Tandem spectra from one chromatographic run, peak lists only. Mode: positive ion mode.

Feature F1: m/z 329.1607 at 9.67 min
[77.0054, 49]
[90.9780, 67]
[124.0857, 53]
[157.0605, 55]
[158.9688, 71]
[165.1216, 45]
[196.1679, 55]
[207.1284, 69]
[208.9834, 41]
[227.1169, 43]
[263.8840, 59]
[267.1249, 98]
[283.2663, 80]
[286.2761, 41]
[295.2397, 73]
[310.3101, 63]
[325.6502, 41]
[327.1281, 51]
[327.1866, 88]
[327.2141, 86]
[327.2670, 100]
[327.3799, 90]

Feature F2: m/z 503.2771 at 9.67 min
[80.9465, 9]
[117.0687, 5]
[165.1156, 5]
[170.9571, 5]
[206.1401, 6]
[212.1952, 5]
[229.0440, 5]
[262.9750, 6]
[274.0919, 5]
[274.1422, 6]
[283.1666, 5]
[336.9636, 4]
[341.9843, 4]
[353.2391, 5]
[357.2643, 4]
[421.5057, 4]
[437.1803, 6]
[457.2752, 11]
[495.8500, 5]
[501.3326, 11]
[501.3720, 18]
[503.2830, 100]

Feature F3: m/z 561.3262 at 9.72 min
[81.0425, 5]
[109.0751, 8]
[165.1169, 10]
[166.0937, 5]
[241.1775, 5]
[249.8309, 7]
[282.2761, 18]
[299.1455, 5]
[299.3139, 5]
[309.0222, 5]
[310.3082, 16]
[327.3304, 5]
[333.0722, 6]
[367.3844, 6]
[415.2258, 6]
[502.9958, 6]
[515.3154, 12]
[536.3781, 9]
[558.3730, 6]
[559.3789, 73]
[559.5157, 36]
[561.3240, 100]

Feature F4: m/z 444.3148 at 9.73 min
[80.9462, 6]
[145.1206, 7]
[164.9025, 6]
[221.1494, 6]
[257.1475, 9]
[275.2685, 8]
[277.0102, 7]
[299.1686, 22]
[300.1646, 9]
[317.0062, 5]
[327.2197, 11]
[331.0979, 5]
[342.1654, 11]
[355.1476, 7]
[399.2509, 100]
[400.2594, 17]
[400.8681, 5]
[409.2054, 5]
[442.2820, 6]
[442.3280, 9]
[444.3191, 12]

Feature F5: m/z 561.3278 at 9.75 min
[91.9704, 4]
[108.0813, 4]
[148.9850, 4]
[165.1151, 7]
[173.1110, 4]
[216.9237, 4]
[281.2944, 5]
[282.2780, 10]
[299.3080, 6]
[321.1396, 4]
[327.3318, 6]
[337.9963, 4]
[371.1652, 4]
[391.8975, 5]
[408.8268, 4]
[457.2696, 3]
[515.3173, 7]
[521.0035, 4]
[537.3498, 5]
[559.3817, 65]
[559.5157, 22]
[561.3256, 100]

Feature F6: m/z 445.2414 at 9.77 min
[80.9450, 9]
[98.9848, 7]
[101.0952, 3]
[107.9683, 6]
[109.0365, 4]
[115.0810, 5]
[134.0879, 5]
[145.1204, 3]
[156.1797, 6]
[199.0711, 10]
[290.9444, 5]
[299.1581, 43]
[335.1241, 5]
[343.1882, 4]
[399.2511, 99]
[399.8915, 5]
[400.2519, 36]
[401.2380, 3]
[442.3055, 5]
[443.1538, 6]
[443.3308, 36]
[445.2387, 100]

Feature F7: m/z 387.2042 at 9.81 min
[80.9493, 6]
[182.8995, 5]
[184.8913, 5]
[192.1328, 5]
[225.1015, 3]
[234.1100, 4]
[272.9733, 6]
[295.1891, 7]
[315.1849, 4]
[318.9484, 4]
[321.1964, 4]
[329.2325, 4]
[331.1680, 3]
[340.3463, 3]
[341.1982, 11]
[342.1375, 6]
[342.8086, 4]
[343.2017, 4]
[385.1833, 3]
[385.2567, 34]
[385.2919, 14]
[387.2007, 100]

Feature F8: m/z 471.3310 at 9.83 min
[80.9521, 3]
[90.9720, 4]
[115.0756, 6]
[158.9621, 3]
[177.1105, 4]
[270.1031, 3]
[275.0899, 4]
[283.1661, 5]
[317.9980, 4]
[323.1250, 4]
[353.2659, 4]
[379.0850, 3]
[409.9925, 3]
[412.2004, 3]
[428.1520, 4]
[430.9878, 3]
[452.9954, 3]
[468.3107, 5]
[469.2377, 5]
[469.3253, 7]
[469.3600, 4]
[471.3290, 100]

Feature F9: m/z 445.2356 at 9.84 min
[98.9868, 4]
[151.1500, 7]
[184.8889, 6]
[192.9039, 4]
[199.0373, 5]
[199.0739, 8]
[242.1881, 6]
[277.9187, 5]
[278.0935, 4]
[279.0667, 6]
[299.1670, 10]
[300.1693, 4]
[358.1922, 8]
[377.0257, 4]
[396.1035, 4]
[399.2531, 29]
[400.1505, 4]
[400.2566, 14]
[402.2632, 4]
[443.2966, 9]
[443.3413, 23]
[445.2417, 100]

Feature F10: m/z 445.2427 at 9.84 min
[80.9484, 6]
[89.0641, 3]
[115.0721, 3]
[116.9900, 3]
[176.9934, 3]
[183.0435, 3]
[184.8952, 3]
[190.9042, 5]
[199.0693, 5]
[225.0840, 4]
[275.0427, 3]
[299.1576, 6]
[344.0248, 3]
[357.2007, 4]
[379.0007, 3]
[399.2502, 17]
[400.2561, 8]
[411.1853, 3]
[441.3765, 4]
[443.2201, 5]
[443.3352, 38]
[445.2409, 100]

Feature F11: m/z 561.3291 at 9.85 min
[124.0835, 6]
[158.9650, 8]
[166.1042, 6]
[170.1247, 6]
[255.1496, 5]
[264.1843, 6]
[282.2786, 13]
[310.3094, 14]
[348.9839, 6]
[352.9892, 5]
[393.1154, 5]
[418.9257, 6]
[488.8188, 5]
[515.3155, 14]
[516.3154, 6]
[533.2571, 7]
[554.8002, 5]
[558.5260, 7]
[559.2977, 5]
[559.3814, 88]
[559.5145, 43]
[561.3264, 100]

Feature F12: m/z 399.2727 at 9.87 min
[83.0717, 3]
[83.0870, 10]
[90.9792, 6]
[101.0958, 33]
[102.0991, 3]
[115.9595, 3]
[129.0463, 3]
[143.0126, 3]
[184.8937, 6]
[199.0728, 62]
[200.0793, 11]
[225.0820, 3]
[231.0956, 3]
[248.9409, 3]
[299.1615, 100]
[300.1640, 11]
[301.1641, 8]
[311.2946, 4]
[319.0002, 3]
[355.1850, 3]
[367.9845, 4]
[396.9811, 3]

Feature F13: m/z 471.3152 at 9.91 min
[80.9482, 35]
[89.0615, 42]
[107.9674, 39]
[133.0836, 39]
[135.0045, 42]
[142.9358, 35]
[182.8691, 55]
[207.1031, 40]
[218.9088, 39]
[233.1126, 52]
[239.0516, 39]
[247.1002, 45]
[271.1088, 37]
[302.0399, 50]
[304.8175, 55]
[364.0449, 45]
[368.9065, 47]
[413.9625, 37]
[424.3593, 73]
[468.3586, 100]
[469.3305, 42]
[469.4675, 39]

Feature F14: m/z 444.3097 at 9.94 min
[80.9467, 11]
[82.9442, 5]
[103.0372, 7]
[140.0508, 6]
[153.0554, 6]
[199.0686, 9]
[203.1873, 7]
[208.0114, 6]
[225.9049, 6]
[276.9474, 6]
[283.2644, 6]
[295.1923, 6]
[298.9925, 6]
[299.1633, 14]
[308.9661, 6]
[311.2926, 6]
[359.2408, 8]
[377.2735, 6]
[399.2473, 100]
[400.2548, 18]
[401.2411, 9]
[444.3082, 11]

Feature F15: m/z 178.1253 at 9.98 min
[119.0454, 13]
[120.0821, 6]
[178.1214, 100]

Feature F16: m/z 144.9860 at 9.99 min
[121.9656, 100]
[123.9639, 6]
[131.9607, 22]
[133.9600, 3]

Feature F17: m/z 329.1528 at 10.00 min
[90.9748, 14]
[141.1279, 7]
[158.9620, 7]
[184.8878, 4]
[190.9725, 5]
[198.0802, 7]
[207.1241, 6]
[217.0393, 5]
[244.9771, 5]
[263.0124, 7]
[283.1571, 6]
[327.1376, 4]
[327.2269, 8]
[327.3842, 9]
[329.1552, 100]

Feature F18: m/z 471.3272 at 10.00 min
[115.9595, 5]
[137.0951, 8]
[184.9792, 5]
[199.0772, 5]
[222.9707, 6]
[243.1434, 6]
[302.1369, 6]
[305.2142, 7]
[338.0411, 5]
[343.1480, 5]
[369.2173, 5]
[400.2633, 5]
[406.0892, 6]
[424.3205, 5]
[426.9737, 6]
[427.3046, 6]
[432.0659, 8]
[439.2590, 5]
[454.9750, 6]
[468.3355, 7]
[468.3789, 7]
[471.3283, 100]

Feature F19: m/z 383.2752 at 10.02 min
[80.9503, 14]
[83.0848, 8]
[87.0466, 15]
[90.9760, 13]
[109.1033, 6]
[135.1104, 6]
[147.9759, 9]
[177.1157, 9]
[203.1362, 7]
[214.9906, 8]
[224.8893, 7]
[227.2035, 6]
[263.0527, 6]
[270.8843, 7]
[321.0962, 7]
[338.3427, 7]
[339.3479, 7]
[359.2169, 8]
[381.1794, 12]
[381.2221, 9]
[381.3229, 11]
[383.2786, 100]

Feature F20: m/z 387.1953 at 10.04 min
[80.9470, 11]
[82.9454, 3]
[133.0823, 3]
[216.9245, 5]
[218.9198, 4]
[226.9568, 4]
[283.1496, 2]
[295.1964, 3]
[319.0029, 3]
[319.1994, 4]
[328.9951, 4]
[341.1620, 5]
[341.1918, 11]
[342.2008, 3]
[343.2169, 3]
[380.6866, 3]
[385.1679, 3]
[385.2570, 26]
[387.1974, 100]

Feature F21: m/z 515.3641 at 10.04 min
[101.0687, 61]
[101.0933, 41]
[102.0689, 50]
[120.9661, 59]
[150.0018, 52]
[180.8706, 79]
[198.2228, 55]
[264.8742, 39]
[278.1554, 63]
[288.1588, 71]
[310.8287, 43]
[324.9920, 39]
[399.2576, 38]
[401.6612, 54]
[417.2526, 57]
[429.2480, 39]
[482.2563, 41]
[512.5101, 100]
[513.2494, 55]
[513.3047, 39]
[513.3594, 86]
[513.5129, 89]

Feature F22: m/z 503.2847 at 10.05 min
[101.0643, 6]
[102.0727, 6]
[176.0665, 4]
[184.8942, 5]
[184.9798, 4]
[269.1057, 4]
[281.0935, 5]
[281.1342, 3]
[289.1095, 5]
[319.1794, 4]
[352.8861, 4]
[391.2124, 5]
[399.2395, 4]
[421.2130, 4]
[438.9914, 5]
[457.2860, 4]
[458.2890, 7]
[499.6069, 6]
[501.3003, 6]
[501.3374, 21]
[501.3787, 10]
[503.2807, 100]

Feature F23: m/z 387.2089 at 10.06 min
[95.0474, 6]
[162.9957, 6]
[216.9045, 8]
[216.9217, 11]
[220.9592, 7]
[221.0344, 8]
[276.1291, 9]
[284.9478, 6]
[319.0113, 9]
[319.1476, 9]
[329.2095, 6]
[339.3421, 10]
[341.1481, 7]
[341.1966, 19]
[368.3177, 5]
[384.2865, 10]
[385.2588, 100]
[385.2883, 54]

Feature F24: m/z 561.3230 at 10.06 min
[127.1154, 5]
[165.1154, 4]
[226.9560, 7]
[230.0466, 5]
[270.9849, 4]
[282.2770, 9]
[285.2977, 4]
[310.3098, 11]
[342.7719, 4]
[357.1964, 4]
[385.2398, 6]
[395.9968, 5]
[422.2502, 8]
[470.3235, 4]
[515.3209, 12]
[517.3150, 5]
[518.9799, 5]
[558.3346, 4]
[559.3765, 59]
[559.4335, 10]
[559.5165, 25]
[561.3233, 100]

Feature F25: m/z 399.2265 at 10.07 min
[83.0853, 4]
[90.9749, 4]
[98.9845, 4]
[101.0948, 24]
[124.9962, 3]
[132.0229, 3]
[143.0108, 6]
[155.0414, 3]
[165.0672, 2]
[190.9774, 3]
[199.0738, 49]
[200.0770, 3]
[200.8642, 3]
[298.9677, 2]
[299.1213, 5]
[299.1619, 100]
[300.1639, 13]
[312.9843, 3]
[353.2413, 5]
[380.9430, 3]
[397.2596, 5]
[397.2993, 6]

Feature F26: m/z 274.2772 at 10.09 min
[88.0770, 11]
[95.0514, 11]
[107.9638, 11]
[108.9864, 9]
[138.9464, 6]
[204.9895, 10]
[205.0396, 5]
[233.0783, 9]
[256.2621, 5]
[274.2741, 100]

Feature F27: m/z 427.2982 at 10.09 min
[107.9633, 54]
[123.0403, 74]
[138.0642, 50]
[172.9811, 100]
[179.1152, 63]
[190.8983, 39]
[216.9231, 39]
[221.1351, 72]
[226.9562, 65]
[239.1571, 56]
[240.9086, 39]
[250.9685, 48]
[288.9337, 52]
[306.7455, 74]
[337.1975, 56]
[343.0195, 46]
[357.0173, 41]
[371.1902, 41]
[384.9720, 67]
[425.2783, 41]
[425.3526, 50]
[425.4616, 43]

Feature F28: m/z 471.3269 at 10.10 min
[80.9452, 5]
[172.9825, 4]
[176.0301, 4]
[177.1120, 5]
[184.8994, 5]
[198.0208, 5]
[209.1983, 5]
[233.9090, 4]
[246.8119, 4]
[343.2301, 5]
[348.8711, 4]
[353.0951, 4]
[358.7804, 4]
[373.2058, 4]
[381.0985, 4]
[423.3335, 4]
[426.1901, 4]
[447.9446, 3]
[468.3681, 5]
[468.4240, 5]
[469.3538, 5]
[471.3276, 100]

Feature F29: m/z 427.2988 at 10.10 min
[90.9773, 11]
[138.9106, 2]
[140.9742, 2]
[184.8894, 2]
[224.1701, 4]
[226.9512, 4]
[257.0378, 3]
[258.8864, 3]
[334.8756, 4]
[365.2155, 3]
[378.0872, 4]
[378.8728, 2]
[383.2619, 2]
[387.1343, 2]
[387.1695, 4]
[425.2964, 2]
[425.3454, 4]
[427.3017, 100]

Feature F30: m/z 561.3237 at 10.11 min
[90.9784, 10]
[122.9338, 4]
[147.9930, 5]
[158.9622, 4]
[226.9560, 13]
[255.0285, 5]
[282.2771, 9]
[310.3176, 5]
[394.2958, 4]
[421.2286, 7]
[422.9777, 6]
[437.1992, 4]
[457.2837, 9]
[491.2916, 5]
[501.8562, 4]
[515.3126, 8]
[543.5031, 4]
[558.6317, 4]
[558.7416, 4]
[559.3758, 76]
[559.5228, 62]
[561.3236, 100]

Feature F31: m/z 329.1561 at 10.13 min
[90.9772, 28]
[134.9998, 11]
[158.9671, 13]
[163.9066, 9]
[165.1169, 6]
[171.0807, 9]
[212.8831, 7]
[235.8936, 6]
[283.1654, 11]
[284.8188, 5]
[310.3202, 5]
[311.1818, 6]
[327.2011, 4]
[327.2661, 7]
[327.3823, 29]
[329.1583, 100]

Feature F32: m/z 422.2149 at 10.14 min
[89.0584, 5]
[90.9783, 7]
[120.9662, 5]
[146.9819, 35]
[195.1211, 13]
[203.0459, 9]
[221.0542, 36]
[226.9558, 6]
[310.7808, 5]
[321.1440, 100]
[322.1463, 13]
[420.2846, 5]

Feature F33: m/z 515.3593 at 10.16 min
[101.0703, 3]
[116.1077, 4]
[158.9615, 3]
[161.0311, 7]
[212.9457, 3]
[217.1050, 3]
[242.2861, 3]
[254.9895, 4]
[272.9756, 3]
[273.0193, 5]
[290.9460, 4]
[318.1213, 5]
[393.1513, 4]
[432.9898, 4]
[455.0777, 5]
[472.9959, 4]
[482.3215, 3]
[487.3621, 3]
[512.3864, 5]
[513.3256, 3]
[513.5010, 5]
[515.3536, 100]

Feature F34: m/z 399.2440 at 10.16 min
[83.0841, 3]
[98.9849, 3]
[101.0955, 14]
[102.0624, 3]
[102.1001, 5]
[115.9626, 3]
[143.0085, 3]
[144.9905, 2]
[199.0725, 62]
[200.0737, 5]
[216.9170, 2]
[232.9798, 2]
[243.0940, 9]
[299.1607, 100]
[300.1632, 8]
[399.2496, 68]

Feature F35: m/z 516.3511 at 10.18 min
[80.9506, 12]
[101.0713, 12]
[115.0859, 9]
[123.9253, 10]
[218.9048, 10]
[250.1730, 10]
[256.9921, 9]
[259.0507, 10]
[273.1050, 12]
[293.0067, 11]
[338.9867, 9]
[399.2022, 10]
[399.2466, 11]
[412.2900, 11]
[436.9777, 15]
[469.3122, 10]
[470.9126, 10]
[507.4344, 10]
[513.1760, 13]
[513.5131, 24]
[514.5710, 9]
[516.3517, 100]

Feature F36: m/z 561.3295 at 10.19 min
[90.9780, 4]
[99.1155, 5]
[126.9780, 5]
[162.9929, 6]
[203.1618, 4]
[226.9471, 9]
[229.0871, 4]
[282.2813, 5]
[309.0443, 4]
[333.2009, 4]
[383.3211, 4]
[395.1405, 4]
[421.2303, 6]
[422.2343, 8]
[426.4745, 5]
[454.2206, 4]
[457.2798, 7]
[491.1509, 4]
[515.3237, 8]
[559.3779, 79]
[559.5121, 56]
[561.3234, 100]

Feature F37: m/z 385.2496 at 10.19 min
[82.9440, 7]
[131.0308, 11]
[148.9795, 10]
[196.0701, 12]
[216.9050, 11]
[218.9114, 11]
[222.2299, 10]
[250.9739, 11]
[260.9644, 12]
[317.0436, 8]
[338.3433, 8]
[339.0377, 7]
[341.1939, 31]
[382.2416, 14]
[383.1707, 10]
[383.2047, 12]
[383.2363, 8]
[383.2797, 100]
[383.3142, 16]
[383.4131, 11]

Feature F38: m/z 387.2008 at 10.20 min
[82.9437, 3]
[90.9749, 3]
[165.9147, 3]
[168.0842, 6]
[180.8509, 3]
[203.0545, 3]
[216.9230, 17]
[218.9149, 7]
[229.1012, 5]
[231.1717, 4]
[252.0576, 4]
[264.2624, 3]
[279.1017, 4]
[321.2470, 3]
[323.0647, 5]
[327.9819, 4]
[339.2428, 4]
[341.1931, 15]
[342.2007, 7]
[385.2553, 33]
[385.2952, 30]
[387.1969, 100]

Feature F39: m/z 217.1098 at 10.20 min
[80.9475, 100]
[90.9788, 20]
[169.9560, 14]

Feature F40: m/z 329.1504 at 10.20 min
[80.0246, 42]
[90.9781, 100]
[106.0868, 71]
[133.9883, 33]
[158.9652, 83]
[162.9955, 37]
[186.1334, 46]
[191.9105, 54]
[225.0899, 48]
[225.1065, 54]
[229.1085, 44]
[235.8947, 35]
[261.1052, 65]
[263.8893, 62]
[281.0483, 42]
[283.1593, 65]
[327.1579, 62]
[327.2156, 44]
[327.3765, 98]

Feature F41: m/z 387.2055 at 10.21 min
[80.9490, 11]
[82.9453, 10]
[90.9773, 21]
[113.0574, 12]
[115.9677, 14]
[132.9830, 11]
[134.0542, 12]
[138.0505, 13]
[195.8508, 13]
[217.0471, 24]
[218.9198, 12]
[222.9812, 10]
[244.1144, 13]
[259.1250, 17]
[275.1016, 10]
[278.9368, 12]
[283.1517, 11]
[341.1896, 38]
[367.2664, 23]
[370.3199, 9]
[385.2593, 91]
[385.2935, 100]

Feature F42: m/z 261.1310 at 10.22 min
[80.9467, 7]
[90.9766, 7]
[159.0096, 9]
[233.0818, 6]
[261.1286, 100]

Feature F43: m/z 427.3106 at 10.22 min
[82.9441, 28]
[90.9768, 100]
[175.9552, 29]
[190.9048, 47]
[190.9731, 28]
[212.9510, 26]
[217.1219, 28]
[226.9548, 86]
[253.0991, 32]
[257.0404, 26]
[260.9475, 29]
[304.9791, 19]
[310.3166, 30]
[311.2906, 28]
[324.9121, 24]
[367.2075, 37]
[367.2563, 23]
[369.2258, 23]
[416.8489, 26]
[424.2014, 24]
[425.2927, 73]
[425.3316, 25]

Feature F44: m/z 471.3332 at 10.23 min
[80.9454, 3]
[90.0632, 4]
[102.1278, 5]
[123.9414, 5]
[176.0642, 3]
[187.0437, 4]
[217.0813, 4]
[226.8730, 3]
[302.0581, 5]
[305.0323, 3]
[385.1542, 3]
[398.4275, 7]
[400.9928, 6]
[429.2513, 3]
[429.6565, 3]
[456.3192, 3]
[468.3911, 5]
[469.1888, 4]
[469.2193, 3]
[469.2567, 4]
[469.2860, 3]
[471.3294, 100]

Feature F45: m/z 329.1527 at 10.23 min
[90.9738, 8]
[93.0731, 7]
[97.1023, 9]
[124.0850, 5]
[135.0050, 9]
[158.9596, 13]
[178.0072, 5]
[181.0476, 11]
[185.2197, 7]
[205.0478, 6]
[242.9186, 9]
[250.9021, 5]
[257.1904, 5]
[263.0558, 7]
[266.9801, 8]
[271.1166, 5]
[282.2560, 7]
[283.1513, 25]
[327.1544, 7]
[327.2279, 8]
[327.3843, 13]
[329.1569, 100]

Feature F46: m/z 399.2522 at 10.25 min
[83.0872, 9]
[98.9806, 7]
[101.0944, 37]
[117.0955, 7]
[143.0092, 12]
[184.8888, 7]
[199.0725, 41]
[200.0722, 6]
[243.0929, 6]
[261.0671, 5]
[261.1177, 6]
[271.1108, 8]
[274.0615, 9]
[296.2972, 6]
[299.1594, 100]
[311.3062, 8]
[354.9712, 5]
[355.1674, 6]
[382.9113, 6]
[397.2625, 10]
[397.3383, 6]
[397.4763, 6]

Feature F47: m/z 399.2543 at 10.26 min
[81.0693, 4]
[82.9473, 4]
[83.0844, 4]
[90.9739, 4]
[98.9830, 4]
[101.0948, 27]
[143.0059, 4]
[155.0935, 4]
[172.9846, 7]
[190.9003, 5]
[199.0481, 13]
[199.0742, 59]
[200.0763, 5]
[205.0538, 6]
[265.0224, 4]
[299.1620, 100]
[300.1641, 26]
[316.9251, 5]
[316.9897, 6]
[397.2698, 8]
[397.3301, 5]
[399.2550, 66]

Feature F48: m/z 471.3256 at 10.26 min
[80.9459, 4]
[87.0463, 3]
[91.0022, 4]
[122.9314, 3]
[140.9101, 3]
[147.1145, 3]
[148.9856, 3]
[158.9571, 3]
[216.9300, 3]
[298.9930, 4]
[305.0968, 3]
[336.9815, 4]
[400.9521, 5]
[400.9969, 3]
[402.0035, 3]
[423.2494, 3]
[423.3346, 3]
[425.3304, 4]
[428.9885, 4]
[469.2629, 3]
[469.3704, 5]
[471.3280, 100]

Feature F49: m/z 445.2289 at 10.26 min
[80.9503, 17]
[90.9752, 10]
[135.0012, 11]
[178.0887, 10]
[199.0678, 14]
[225.0896, 12]
[242.9225, 13]
[276.9489, 12]
[279.0416, 10]
[299.1624, 67]
[307.0016, 10]
[353.1119, 13]
[355.8565, 11]
[357.1995, 11]
[367.2189, 13]
[369.2072, 14]
[399.2489, 70]
[399.3870, 13]
[400.2565, 16]
[443.1570, 15]
[443.3030, 52]
[443.3373, 100]

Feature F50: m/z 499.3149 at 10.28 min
[87.0426, 27]
[101.0719, 100]
[145.0872, 17]
[165.0158, 7]
[168.0755, 7]
[179.0786, 6]
[204.9063, 7]
[216.9246, 22]
[226.9487, 17]
[261.1099, 6]
[285.2900, 6]
[299.1542, 7]
[332.9916, 6]
[339.0672, 10]
[350.1520, 7]
[373.1562, 9]
[377.2013, 12]
[399.2505, 9]
[410.0952, 7]
[437.2556, 9]
[439.0072, 8]
[457.2726, 18]

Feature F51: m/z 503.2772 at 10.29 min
[80.9466, 4]
[102.0706, 7]
[127.0698, 4]
[168.0827, 6]
[191.0228, 4]
[205.1500, 6]
[207.0899, 6]
[238.9554, 6]
[307.0575, 4]
[320.8757, 5]
[322.1414, 4]
[365.1553, 4]
[369.1461, 4]
[457.2260, 5]
[457.2803, 17]
[459.2821, 4]
[463.4066, 5]
[500.9786, 4]
[501.3224, 7]
[501.3804, 17]
[501.7683, 5]
[503.2816, 100]

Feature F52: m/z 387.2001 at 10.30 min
[82.9460, 3]
[107.0849, 3]
[119.9556, 3]
[153.1257, 3]
[218.9232, 4]
[220.9308, 4]
[224.9919, 3]
[273.1465, 4]
[296.3039, 3]
[316.0668, 4]
[318.9922, 3]
[329.1499, 4]
[341.1923, 11]
[342.1958, 6]
[354.3350, 2]
[385.1667, 4]
[385.2152, 2]
[385.2553, 22]
[385.2954, 16]
[387.1993, 100]

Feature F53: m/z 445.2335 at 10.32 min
[80.9467, 3]
[82.9462, 6]
[90.9804, 8]
[107.9726, 3]
[133.0840, 2]
[153.0913, 3]
[183.0640, 3]
[207.0347, 3]
[216.0934, 3]
[274.8708, 3]
[299.1572, 7]
[309.0090, 3]
[326.8884, 4]
[376.2174, 3]
[379.9251, 3]
[399.1789, 3]
[399.2455, 28]
[400.2507, 6]
[443.1210, 4]
[443.2967, 11]
[443.3347, 25]
[445.2394, 100]

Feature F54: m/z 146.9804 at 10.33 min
[105.9549, 4]
[121.9634, 6]
[123.9635, 100]
[124.9674, 4]
[133.9529, 5]
[146.9791, 21]

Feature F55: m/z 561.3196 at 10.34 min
[120.9423, 4]
[134.9978, 3]
[173.0955, 4]
[218.9793, 4]
[240.1244, 4]
[282.2780, 4]
[297.3404, 4]
[310.3210, 6]
[324.8757, 3]
[328.3552, 4]
[349.1661, 4]
[375.2035, 3]
[401.1413, 5]
[415.2213, 4]
[471.3003, 4]
[473.3319, 4]
[491.9910, 4]
[515.3192, 15]
[557.9960, 4]
[559.3815, 100]
[559.5178, 40]
[561.3249, 79]

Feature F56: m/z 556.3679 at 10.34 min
[87.0445, 100]
[145.0871, 72]
[203.1243, 66]
[205.0151, 56]
[264.0956, 59]
[327.2017, 44]
[420.8902, 46]
[421.2386, 42]
[422.2307, 46]
[432.0782, 56]
[436.1020, 45]
[458.2838, 48]
[486.9956, 45]
[509.4151, 59]
[553.0070, 69]
[553.3539, 100]
[553.8394, 55]
[554.2955, 62]
[554.3754, 58]
[554.4368, 56]
[554.4886, 44]
[554.5530, 48]

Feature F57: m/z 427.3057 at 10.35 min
[90.9782, 6]
[158.9620, 3]
[175.0356, 3]
[226.9489, 2]
[237.1498, 2]
[257.9985, 5]
[258.8896, 3]
[259.9679, 2]
[269.2290, 4]
[273.0677, 4]
[289.0452, 4]
[293.1685, 3]
[310.8349, 2]
[312.0414, 5]
[357.0046, 5]
[370.2448, 4]
[379.2165, 3]
[383.0396, 3]
[410.3219, 4]
[425.2107, 14]
[425.2487, 2]
[427.3012, 100]

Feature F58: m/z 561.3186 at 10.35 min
[158.9584, 9]
[162.9986, 7]
[226.1207, 8]
[282.2785, 9]
[285.0019, 6]
[328.8485, 5]
[392.8289, 6]
[448.9705, 5]
[457.2899, 6]
[486.7648, 7]
[512.9690, 6]
[515.0007, 5]
[515.2834, 6]
[515.3262, 15]
[518.9568, 5]
[535.0949, 9]
[540.7090, 6]
[541.3381, 10]
[546.3299, 8]
[559.3771, 100]
[559.4260, 25]
[559.5168, 71]

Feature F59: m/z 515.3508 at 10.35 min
[80.9480, 46]
[87.0429, 36]
[131.0702, 51]
[237.2265, 54]
[256.2599, 61]
[276.1526, 55]
[283.2675, 73]
[286.9921, 31]
[313.3062, 51]
[334.0651, 66]
[347.1385, 43]
[356.1960, 39]
[386.9796, 33]
[429.2640, 55]
[446.9781, 31]
[467.1853, 36]
[469.3140, 42]
[494.0068, 43]
[494.9655, 40]
[512.3657, 31]
[513.3462, 33]
[513.4116, 100]

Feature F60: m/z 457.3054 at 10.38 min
[89.0555, 64]
[95.0497, 41]
[99.1182, 43]
[103.0647, 59]
[185.1285, 38]
[215.0603, 38]
[230.9217, 43]
[259.1310, 43]
[275.1347, 45]
[321.0591, 36]
[321.2327, 61]
[338.8400, 50]
[344.7731, 38]
[368.0552, 57]
[372.9601, 39]
[386.1783, 39]
[387.2064, 71]
[389.0105, 38]
[399.2512, 36]
[419.9995, 50]
[455.2445, 93]
[455.3250, 100]

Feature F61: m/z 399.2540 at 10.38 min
[83.0863, 13]
[89.0611, 5]
[101.0958, 43]
[125.0007, 5]
[143.0063, 6]
[155.0673, 5]
[158.9714, 6]
[172.1219, 5]
[184.9646, 5]
[199.0707, 65]
[200.0734, 5]
[220.0811, 5]
[225.0842, 8]
[243.1038, 8]
[261.1128, 6]
[299.1184, 9]
[299.1625, 99]
[300.1614, 20]
[311.2902, 10]
[347.9954, 6]
[356.9880, 5]
[399.2494, 100]

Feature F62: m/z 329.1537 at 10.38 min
[85.1011, 6]
[90.9766, 12]
[122.0893, 6]
[132.9878, 5]
[135.0057, 5]
[142.9364, 6]
[158.9633, 4]
[169.1596, 6]
[172.9820, 8]
[190.9689, 5]
[234.8662, 5]
[235.0344, 5]
[262.8971, 5]
[263.1531, 4]
[283.1479, 9]
[286.3039, 4]
[326.8528, 4]
[327.2319, 4]
[327.3692, 10]
[329.1553, 100]

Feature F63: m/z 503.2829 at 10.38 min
[87.0569, 5]
[101.0712, 6]
[102.1306, 4]
[154.9755, 5]
[162.9976, 4]
[226.9501, 9]
[246.9653, 6]
[262.2496, 4]
[348.9544, 4]
[385.8087, 5]
[420.1535, 4]
[432.9969, 4]
[436.2260, 5]
[445.3611, 4]
[456.9755, 5]
[457.2730, 8]
[458.2743, 5]
[463.1828, 4]
[501.1575, 6]
[501.3248, 14]
[501.3769, 20]
[503.2831, 100]

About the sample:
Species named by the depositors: Homo sapiens
Acquired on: maXis
Study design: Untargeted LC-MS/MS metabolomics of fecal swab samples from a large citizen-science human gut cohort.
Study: AmericanGut3K dataset
